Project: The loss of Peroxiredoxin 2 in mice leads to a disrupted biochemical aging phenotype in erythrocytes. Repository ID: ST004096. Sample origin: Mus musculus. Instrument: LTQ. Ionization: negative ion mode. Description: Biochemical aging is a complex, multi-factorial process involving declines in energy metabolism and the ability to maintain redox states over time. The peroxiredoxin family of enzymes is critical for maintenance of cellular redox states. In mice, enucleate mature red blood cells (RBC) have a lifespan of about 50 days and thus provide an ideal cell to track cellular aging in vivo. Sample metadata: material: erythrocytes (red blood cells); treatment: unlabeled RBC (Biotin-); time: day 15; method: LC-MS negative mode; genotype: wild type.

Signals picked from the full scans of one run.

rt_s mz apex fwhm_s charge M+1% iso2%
261 476.4 2.2e3 7 - - -
261 371.3 2.0e3 7 - - -
261 302.1 1.8e3 4 - - -
261 540.5 1.6e3 5 - - -
261 236.3 1.5e3 15 - - -
261 346.1 1.4e3 9 - - -
261 404.8 1.3e3 5 - - -
261 261.2 5.8e3 3 - - -
261 274.3 2.2e3 7 - - -
261 475.2 2.0e3 5 - - -
261 397.6 1.4e3 14 - - -
262 534.3 8.9e3 2 1 32 -
262 618.8 3.6e3 2 - - -
262 248.2 2.8e3 3 - - -
262 341.1 1.7e3 4 - - -
262 548.1 1.7e3 4 - - -
262 670.6 1.4e3 2 - - -
262 250.2 3.5e3 4 - - -
262 639.6 2.7e3 3 - - -
262 617.9 2.5e3 3 - - -
262 399.4 2.1e3 2 - - -
262 266.8 3.3e3 6 - - -
262 338.0 2.0e3 2 - - -
262 260.1 1.4e3 12 - - -
263 228.4 6.4e3 4 - - -
263 259.1 3.2e3 3 - - -
263 367.4 2.5e3 3 - - -
263 329.4 2.4e3 3 - - -
263 204.3 2.3e3 3 - - -
263 300.4 2.2e3 13 - - -
263 226.3 2.2e3 4 - - -
263 624.7 1.6e3 6 - - -
263 516.5 1.6e3 4 - - -
263 481.3 1.5e3 3 - - -
263 719.4 1.3e3 5 - - -
263 328.7 4.6e3 16 - - -
263 357.2 1.6e3 3 - - -
263 425.9 1.5e3 4 - - -
263 354.1 1.5e3 4 - - -
263 642.2 1.5e3 7 - - -
263 463.3 1.5e3 4 - - -
263 450.3 1.3e3 3 - - -
264 312.9 6.9e3 4 - - -
264 374.7 6.4e3 2 - - -
264 286.8 3.5e3 5 - - -
264 484.5 2.3e3 3 - - -
264 296.3 2.0e3 6 - - -
264 492.6 1.9e3 2 - - -
264 447.9 1.8e3 2 - - -
264 417.6 1.8e3 10 - - -
264 456.3 1.7e3 6 - - -
264 376.4 1.6e3 4 - - -
264 307.2 1.5e3 3 - - -
264 433.6 1.4e3 3 - - -
264 407.7 1.4e3 2 - - -
264 588.4 1.3e3 4 - - -
264 400.8 4.3e3 14 - - -
264 314.8 2.5e3 4 - - -
264 368.7 2.4e3 2 - - -
264 258.2 2.3e3 6 - - -
264 673.3 1.9e3 4 - - -
264 394.5 1.8e3 4 - - -
264 272.2 1.7e3 4 - - -
264 388.8 1.7e3 4 - - -
264 446.3 1.6e3 4 - - -
264 407.2 1.6e3 2 - - -
264 528.1 1.5e3 4 - - -
265 502.3 2.5e3 4 - - -
265 384.8 2.1e3 3 - - -
265 387.1 2.0e3 6 - - -
265 358.9 2.0e3 5 - - -
265 415.0 1.9e3 5 - - -
265 546.4 1.7e3 2 - - -
265 674.2 1.5e3 6 - - -
265 675.2 1.4e3 5 - - -
265 322.6 1.4e3 9 - - -
265 496.8 1.4e3 4 - - -
265 386.0 1.4e3 5 - - -
265 713.4 1.4e3 5 - - -
265 335.9 1.3e3 4 - - -
265 418.1 3.2e3 3 - - -
265 538.7 1.8e3 2 - - -
265 428.2 1.7e3 8 - - -
265 646.9 1.6e3 2 1 59 -
266 206.2 5.3e3 2 - - -
266 272.7 2.8e3 3 - - -
266 315.4 2.0e3 5 - - -
266 479.3 1.9e3 2 - - -
266 381.4 1.6e3 11 - - -
266 503.5 1.5e3 4 - - -
266 451.1 1.4e3 5 - - -
266 276.0 1.4e3 7 - - -
266 592.7 1.4e3 7 - - -
266 670.0 1.4e3 6 - - -
266 332.2 2.2e3 4 - - -
266 339.4 2.1e3 6 - - -
266 416.9 2.0e3 7 - - -
266 418.9 1.7e3 4 - - -
266 447.1 1.3e3 4 - - -
267 257.2 7.9e3 2 - - -
267 514.7 1.4e3 3 - - -
267 262.2 4.1e3 2 - - -
267 327.1 3.3e3 4 - - -
267 174.4 2.8e3 5 - - -
267 361.0 2.7e3 3 - - -
267 314.5 2.1e3 7 - - -
267 621.6 1.8e3 5 - - -
267 357.7 1.7e3 2 - - -
267 392.8 1.4e3 3 - - -
267 239.1 1.1e4 3 1 19 -
267 431.8 5.7e3 2 1 26 -
267 363.0 3.4e3 4 - - -
267 621.1 2.4e3 3 - - -
267 263.2 1.4e3 5 - - -
268 373.2 2.6e3 5 - - -
268 579.2 1.6e3 2 - - -
268 399.0 2.9e3 12 - - -
268 528.2 2.3e3 4 - - -
268 415.5 1.6e3 4 - - -
268 473.4 1.6e3 4 - - -
268 379.2 1.5e3 5 - - -
269 333.5 4.9e3 5 - - -
269 303.2 2.8e3 10 - - -
269 287.3 2.1e3 3 - - -
269 416.2 1.5e3 3 - - -
269 453.6 1.3e3 3 - - -
269 405.4 1.3e3 3 - - -
269 313.1 2.8e3 4 - - -
269 329.7 2.4e3 5 - - -
269 387.5 1.8e3 1 - - -
269 420.6 1.4e3 5 - - -
269 435.1 1.3e3 5 - - -
270 286.3 3.0e3 5 - - -
270 308.7 1.9e3 6 - - -
270 441.6 1.7e3 4 - - -
270 501.7 1.4e3 2 - - -
270 242.3 4.3e3 11 - - -
270 392.6 2.5e3 5 - - -
270 546.0 1.7e3 5 - - -
270 520.4 1.6e3 3 - - -
270 429.6 1.4e3 11 - - -
270 566.5 1.4e3 4 - - -
270 289.2 1.4e3 2 - - -
270 522.8 1.3e3 3 - - -
271 343.1 2.9e3 9 - - -
271 362.3 2.5e3 3 - - -
271 373.8 1.9e3 4 - - -
271 461.4 1.4e3 4 - - -
271 293.2 6.9e3 2 - - -
271 372.7 4.1e3 9 - - -
271 498.5 2.4e3 2 - - -
271 249.2 2.3e3 10 - - -
271 401.7 1.9e3 4 - - -
271 716.4 1.7e3 3 1 36 -
271 685.3 1.6e3 2 - - -
271 371.5 1.6e3 4 - - -
271 672.4 1.5e3 4 - - -
271 434.6 1.5e3 4 - - -
271 489.8 1.4e3 5 - - -
271 505.8 1.3e3 3 - - -
271 329.2 5.0e3 12 - - -
271 268.2 2.6e3 4 - - -
271 413.7 2.2e3 5 - - -
271 348.6 2.0e3 4 - - -
271 310.5 1.9e3 3 - - -
271 395.5 1.9e3 8 - - -
271 449.1 1.7e3 4 - - -
271 357.6 1.7e3 5 - - -
271 527.9 1.5e3 3 - - -
272 457.1 1.2e4 2 1 33 -
272 311.3 8.1e3 2 - - -
272 144.3 6.8e3 13 - - -
272 378.4 2.5e3 3 - - -
272 343.3 2.5e3 4 - - -
272 641.2 2.0e3 4 - - -
272 540.1 2.0e3 12 - - -
272 413.0 1.6e3 4 - - -
272 475.9 1.5e3 4 - - -
272 656.4 1.5e3 13 - - -
272 517.4 1.5e3 2 - - -
272 311.2 1.2e4 4 - - -
272 417.4 3.7e3 6 - - -
272 342.5 1.8e3 5 - - -
272 433.3 1.7e3 4 - - -
272 468.0 1.5e3 3 - - -
272 349.8 1.4e3 3 - - -
272 642.5 1.4e3 5 - - -
272 496.5 1.4e3 4 - - -
273 312.4 5.3e3 9 - - -
273 272.8 3.2e3 5 - - -
273 546.4 2.0e3 6 - - -
273 322.4 1.9e3 5 - - -
273 414.8 1.7e3 3 - - -
273 368.7 1.5e3 6 - - -
273 174.3 1.1e4 2 - - -
273 122.4 1.1e4 5 - - -
273 578.0 4.0e3 5 - - -
273 528.2 2.1e3 7 - - -
273 338.8 2.0e3 2 - - -
273 471.8 1.7e3 2 - - -
273 339.8 1.7e3 3 - - -
273 670.3 1.6e3 5 - - -
273 304.4 1.5e3 6 - - -
273 514.1 1.4e3 5 - - -
273 397.9 1.3e3 3 - - -
274 108.1 4.3e3 34 - - -
274 301.2 3.7e3 8 - - -
274 601.9 1.8e3 4 - - -
274 424.5 1.7e3 4 - - -
274 490.6 1.6e3 11 1 52 -
274 567.8 1.3e3 5 - - -
274 705.0 3.1e3 1 - - -
274 456.3 2.3e3 6 - - -
274 392.3 1.8e3 8 - - -
274 460.9 1.5e3 4 - - -
274 518.3 1.4e3 6 - - -
274 366.2 1.4e3 5 - - -
274 352.4 1.4e3 2 - - -
274 516.8 1.4e3 4 - - -
274 388.4 1.4e3 4 - - -
275 286.7 3.0e3 5 - - -
275 315.6 2.4e3 3 - - -
275 437.5 2.1e3 2 - - -
275 415.5 1.9e3 7 - - -
275 435.3 1.6e3 3 - - -
275 530.5 1.5e3 8 - - -
275 238.3 1.5e3 9 - - -
275 407.9 1.4e3 3 - - -
275 626.6 1.3e3 6 - - -
275 340.9 2.3e3 7 - - -
275 337.3 2.2e3 4 - - -
275 436.7 1.9e3 7 - - -
275 351.5 1.6e3 4 - - -
275 607.9 1.6e3 3 - - -
275 476.6 1.5e3 3 - - -
275 623.4 1.5e3 10 - - -
276 673.1 4.6e3 3 1 40 -
276 474.7 2.3e3 4 - - -
276 442.5 2.2e3 4 - - -
276 336.0 2.0e3 2 - - -
276 444.5 1.8e3 2 - - -
276 585.7 1.8e3 5 - - -
276 454.8 1.6e3 5 - - -
276 687.6 1.4e3 5 - - -
276 446.0 1.4e3 6 - - -
276 720.3 1.3e3 4 - - -
276 570.9 1.3e3 7 - - -
276 266.2 4.0e3 2 - - -
276 327.2 3.8e3 7 - - -
276 343.0 2.7e3 3 - - -
276 562.7 2.0e3 4 - - -
276 512.3 1.7e3 3 - - -
276 434.1 1.7e3 3 - - -
276 413.3 1.6e3 4 - - -
276 660.5 1.4e3 5 - - -
276 618.5 1.3e3 5 - - -
276 401.0 3.8e3 7 - - -
276 262.2 3.2e3 2 - - -
276 632.0 2.8e3 3 - - -
276 446.7 2.5e3 5 - - -
276 634.3 1.9e3 2 - - -
276 355.3 1.7e3 4 - - -
276 353.0 1.6e3 5 - - -
276 362.5 1.4e3 3 - - -
277 216.3 3.2e3 2 - - -
277 309.2 2.6e3 9 - - -
277 321.4 1.8e3 5 - - -
277 332.4 1.6e3 9 - - -
277 478.2 1.5e3 5 - - -
277 384.9 1.9e3 4 - - -
277 482.6 1.7e3 18 - - -
277 478.7 1.6e3 9 - - -
277 408.9 1.4e3 4 - - -
278 373.6 3.4e3 2 - - -
278 417.4 2.6e3 3 - - -
278 859.9 2.5e3 4 - - -
278 371.0 1.8e3 7 - - -
278 545.9 1.8e3 2 - - -
278 438.5 1.7e3 8 - - -
278 520.3 1.5e3 4 - - -
278 472.7 1.4e3 10 - - -
278 315.1 3.5e3 3 - - -
278 354.5 2.3e3 7 - - -
278 872.9 2.2e3 4 1 48 -
278 380.6 1.4e3 3 - - -
279 329.2 6.3e3 1 - - -
279 376.9 6.1e3 3 1 33 -
279 265.3 4.2e3 3 - - -
279 373.0 3.9e3 7 - - -
279 217.1 2.8e3 9 - - -
279 586.8 2.5e3 2 - - -
279 366.5 1.8e3 7 - - -
279 501.6 1.8e3 5 - - -
279 308.3 1.6e3 6 - - -
279 414.3 1.6e3 5 - - -
279 356.1 2.7e3 6 - - -
279 386.8 2.7e3 11 - - -
279 434.6 2.3e3 4 - - -
279 415.1 1.9e3 4 - - -
279 482.1 1.6e3 3 - - -
279 598.4 1.5e3 4 - - -
279 494.0 1.4e3 2 - - -
279 420.2 1.3e3 5 - - -
279 446.3 1.3e3 4 - - -
279 648.6 1.3e3 9 - - -
280 266.4 8.5e3 3 - - -
280 268.4 3.0e3 11 - - -
280 365.3 2.3e3 2 - - -
280 449.2 1.6e3 3 - - -
280 388.4 1.5e3 4 - - -
280 483.6 1.5e3 6 - - -
280 627.3 1.4e3 5 - - -
280 564.8 1.4e3 2 - - -
280 671.7 1.4e3 3 - - -
280 312.5 4.9e3 3 - - -
280 342.6 2.0e3 11 - - -
280 452.4 1.9e3 7 - - -
280 448.4 1.7e3 6 - - -
280 818.5 1.6e3 4 - - -
280 772.2 1.4e3 2 - - -
280 289.2 5.5e3 2 1 30 -
280 288.4 5.5e3 3 - - -
280 440.5 5.2e3 10 - - -
280 328.7 5.0e3 3 - - -
280 355.2 2.4e3 2 - - -
280 304.3 1.9e3 3 - - -
280 410.4 1.8e3 4 - - -
280 643.8 1.7e3 3 - - -
280 310.3 1.6e3 6 - - -
280 498.6 1.5e3 4 - - -
280 358.0 1.4e3 3 - - -
280 488.8 1.3e3 3 - - -
281 250.3 3.0e3 1 - - -
281 372.0 2.9e3 8 - - -
281 287.1 2.7e3 5 - - -
281 542.0 2.5e3 4 - - -
281 296.3 2.1e3 20 - - -
281 425.5 2.0e3 4 - - -
281 359.4 1.9e3 5 - - -
281 430.8 1.9e3 6 - - -
281 263.2 1.7e3 2 - - -
281 671.2 1.5e3 5 - - -
281 733.7 1.4e3 2 - - -
281 602.4 1.4e3 5 - - -
281 308.6 1.4e3 4 - - -
281 341.7 1.3e3 5 - - -
281 385.7 2.3e3 6 - - -
281 344.2 2.1e3 8 - - -
281 339.4 1.9e3 8 - - -
281 543.1 1.8e3 3 - - -
281 556.1 1.8e3 5 - - -
281 406.5 1.8e3 11 - - -
281 516.8 1.4e3 3 - - -
282 524.1 9.1e3 2 1 31 21
282 330.6 6.1e3 10 - - -
282 418.4 5.0e3 16 - - -
282 399.6 2.5e3 4 - - -
282 433.0 2.1e3 18 - - -
282 460.6 1.9e3 12 - - -
282 818.0 1.9e3 4 - - -
282 465.9 1.7e3 1 - - -
282 358.6 1.7e3 4 - - -
282 443.6 1.6e3 5 - - -
282 422.5 1.5e3 3 - - -
282 228.3 9.0e3 2 - - -
282 325.1 3.3e3 12 - - -
282 504.3 3.2e3 3 - - -
282 272.4 3.2e3 16 - - -
282 418.9 2.5e3 4 - - -
282 156.2 2.4e3 8 - - -
282 518.5 1.8e3 4 - - -
282 444.7 1.8e3 4 - - -
282 496.7 1.7e3 8 - - -
282 378.3 1.5e3 8 - - -
282 612.4 1.3e3 8 - - -
283 242.5 9.5e3 5 - - -
283 455.2 2.4e3 3 - - -
283 395.2 2.1e3 3 - - -
283 220.3 2.0e3 12 - - -
283 336.4 1.6e3 5 - - -
283 437.0 1.6e3 5 - - -
283 736.6 1.6e3 3 - - -
283 417.9 3.1e3 7 - - -
283 500.4 1.8e3 17 - - -
283 614.9 1.8e3 2 - - -
283 454.3 1.5e3 20 - - -
283 388.9 1.5e3 4 - - -
283 463.8 1.5e3 5 - - -
283 586.4 1.3e3 2 - - -
284 375.0 2.6e3 3 - - -
284 592.0 2.3e3 7 - - -
284 323.3 1.8e3 2 - - -
284 379.2 1.5e3 6 - - -
284 601.6 1.5e3 2 - - -
284 521.2 1.3e3 4 - - -
284 350.6 3.1e3 13 - - -
284 370.5 2.9e3 14 - - -
284 326.0 2.6e3 3 - - -
284 355.0 2.3e3 6 - - -
284 466.3 2.0e3 2 - - -
